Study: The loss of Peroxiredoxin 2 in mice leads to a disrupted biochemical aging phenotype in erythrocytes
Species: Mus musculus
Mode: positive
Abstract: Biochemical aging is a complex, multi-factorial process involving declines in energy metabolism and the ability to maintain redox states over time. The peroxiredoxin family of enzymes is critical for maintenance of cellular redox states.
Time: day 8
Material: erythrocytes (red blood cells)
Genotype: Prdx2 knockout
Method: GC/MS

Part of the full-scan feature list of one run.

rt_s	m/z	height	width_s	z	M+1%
561	261.2	3.1e5	1	1	13
561	73.0	4.8e6	1	1	10
561	277.3	3.4e6	1	1	20
561	292.3	1.6e6	1	1	28
561	57.1	6.9e5	1	1	10
561	221.2	4.7e5	1	-	-
561	276.4	3.2e5	2	-	-
574	227.2	2.5e6	2	1	22
574	147.1	2.4e6	1	1	18
574	317.3	6.7e5	1	1	27
574	128.1	6.0e5	1	-	-
574	216.2	4.7e5	1	1	16
574	156.2	4.2e5	1	1	13
574	188.2	3.3e5	1	-	-
574	73.0	4.3e6	1	1	12
574	203.2	1.6e6	1	1	21
574	126.0	4.5e5	2	-	-
574	155.2	3.8e5	2	-	-
574	211.2	2.9e5	1	-	-
575	72.1	2.9e5	1	-	-
583	271.2	1.2e7	1	1	22
583	145.1	2.7e6	1	1	13
583	131.1	1.9e6	1	-	-
583	269.2	4.8e5	1	-	-
583	270.0	4.5e5	2	-	-
583	81.1	4.1e5	1	-	-
583	97.2	3.7e5	1	-	-
583	98.1	3.6e5	1	-	-
583	185.2	3.4e5	1	1	19
583	144.1	3.3e5	1	-	-
584	73.0	1.6e7	1	-	-
584	117.0	1.4e7	1	1	9
584	75.0	1.0e7	1	1	9
584	129.0	5.4e6	1	-	-
584	132.1	3.3e6	1	1	17
584	55.1	2.9e6	1	-	-
584	74.1	2.3e6	1	-	-
584	72.1	1.5e6	1	-	-
584	130.1	1.1e6	1	-	-
584	69.1	1.1e6	1	-	-
